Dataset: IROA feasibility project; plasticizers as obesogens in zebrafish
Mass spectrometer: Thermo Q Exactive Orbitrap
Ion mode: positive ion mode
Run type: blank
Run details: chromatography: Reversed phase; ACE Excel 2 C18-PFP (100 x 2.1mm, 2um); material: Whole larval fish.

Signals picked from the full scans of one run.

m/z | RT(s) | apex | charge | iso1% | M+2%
83.517 | 578 | 7.0e4 | - | - | -
169.086 | 578 | 1.6e5 | 1 | 11 | -
295.150 | 578 | 1.4e5 | - | - | -
281.135 | 578 | 5.3e4 | - | - | -
90.506 | 578 | 6.2e4 | - | - | -
193.973 | 579 | 5.0e4 | - | - | -
345.226 | 579 | 4.3e4 | - | - | -
89.507 | 579 | 1.8e5 | - | - | -
90.505 | 579 | 7.6e4 | - | - | -
161.096 | 580 | 1.2e5 | - | - | -
73.532 | 580 | 7.1e4 | - | - | -
239.127 | 581 | 5.4e4 | - | - | -
246.132 | 581 | 1.4e5 | 1 | 12 | -
229.107 | 581 | 1.2e5 | 1 | 14 | -
251.088 | 581 | 1.1e5 | 1 | 27 | -
274.164 | 581 | 6.6e4 | - | - | -
89.507 | 582 | 1.7e5 | - | - | -
147.062 | 582 | 1.2e5 | - | - | -
184.123 | 582 | 5.5e4 | - | - | -
293.135 | 582 | 3.9e4 | - | - | -
90.507 | 582 | 5.9e4 | - | - | -
281.100 | 582 | 5.6e4 | - | - | -
318.227 | 582 | 4.8e4 | - | - | -
155.106 | 582 | 1.5e5 | - | - | -
125.096 | 582 | 6.4e4 | - | - | -
143.106 | 583 | 6.3e4 | - | - | -
135.554 | 583 | 4.5e4 | - | - | -
83.517 | 583 | 7.4e4 | - | - | -
297.166 | 583 | 6.8e4 | - | - | -
214.122 | 583 | 6.1e4 | - | - | -
176.107 | 583 | 5.6e4 | - | - | -
325.124 | 583 | 4.3e4 | - | - | -
273.169 | 583 | 3.5e4 | - | - | -
233.175 | 583 | 1.8e5 | 1 | 12 | -
109.101 | 583 | 8.9e4 | - | - | -
134.045 | 583 | 6.8e4 | - | - | -
90.550 | 583 | 5.6e4 | - | - | -
246.169 | 583 | 4.3e4 | - | - | -
250.200 | 583 | 4.2e4 | - | - | -
255.156 | 583 | 1.7e5 | 1 | 14 | -
325.160 | 584 | 1.2e5 | 1 | 16 | -
88.023 | 584 | 2.1e5 | - | - | -
253.141 | 584 | 9.1e4 | 1 | 13 | -
337.161 | 584 | 5.3e4 | - | - | -
90.548 | 584 | 8.0e4 | - | - | -
99.014 | 584 | 6.5e4 | - | - | -
337.126 | 584 | 5.6e4 | 1 | 23 | -
320.207 | 584 | 4.3e4 | - | - | -
195.137 | 584 | 3.7e4 | - | - | -
82.022 | 585 | 1.8e5 | - | - | -
83.517 | 585 | 7.1e4 | - | - | -
99.014 | 586 | 6.2e4 | - | - | -
251.162 | 586 | 3.5e4 | - | - | -
102.532 | 586 | 2.1e5 | - | - | -
369.189 | 586 | 1.1e5 | 1 | 20 | -
103.037 | 586 | 6.3e4 | - | - | -
135.080 | 586 | 1.1e5 | - | - | -
211.097 | 587 | 1.4e5 | 1 | 11 | -
149.059 | 587 | 1.4e5 | 1 | 11 | -
102.006 | 587 | 9.7e4 | - | - | -
239.127 | 587 | 3.7e4 | - | - | -
109.022 | 588 | 1.1e5 | - | - | -
83.517 | 588 | 6.8e4 | - | - | -
111.519 | 588 | 3.7e4 | - | - | -
88.023 | 589 | 2.1e5 | - | - | -
94.546 | 589 | 9.7e4 | - | - | -
73.532 | 589 | 6.5e4 | - | - | -
129.091 | 589 | 9.0e4 | - | - | -
197.117 | 589 | 5.5e4 | - | - | -
295.150 | 590 | 2.3e5 | 1 | 14 | -
157.122 | 590 | 8.1e4 | - | - | -
215.127 | 590 | 5.8e4 | - | - | -
173.117 | 590 | 6.9e4 | - | - | -
82.022 | 592 | 2.0e5 | - | - | -
90.507 | 592 | 6.0e4 | - | - | -
185.116 | 592 | 1.9e5 | 1 | 10 | -
162.067 | 592 | 1.5e5 | 2 | 13 | -
102.007 | 592 | 9.6e4 | - | - | -
139.111 | 592 | 6.7e4 | - | - | -
150.559 | 592 | 4.6e4 | - | - | -
203.127 | 592 | 2.0e5 | 1 | 9 | -
211.133 | 592 | 3.5e4 | - | - | -
89.507 | 593 | 1.5e5 | - | - | -
109.042 | 593 | 5.3e4 | - | - | -
341.157 | 593 | 3.5e4 | - | - | -
82.019 | 594 | 4.1e4 | - | - | -
171.138 | 594 | 8.4e4 | - | - | -
153.127 | 594 | 5.9e4 | - | - | -
369.189 | 594 | 6.9e4 | - | - | -
102.062 | 594 | 8.8e4 | - | - | -
90.550 | 594 | 7.4e4 | - | - | -
381.188 | 595 | 8.7e4 | - | - | -
152.947 | 595 | 6.1e4 | - | - | -
123.116 | 595 | 4.6e4 | - | - | -
223.987 | 595 | 3.5e4 | - | - | -
297.166 | 595 | 4.5e4 | - | - | -
82.022 | 595 | 1.9e5 | - | - | -
83.517 | 595 | 6.8e4 | - | - | -
111.537 | 596 | 1.1e5 | - | - | -
90.548 | 596 | 7.4e4 | - | - | -
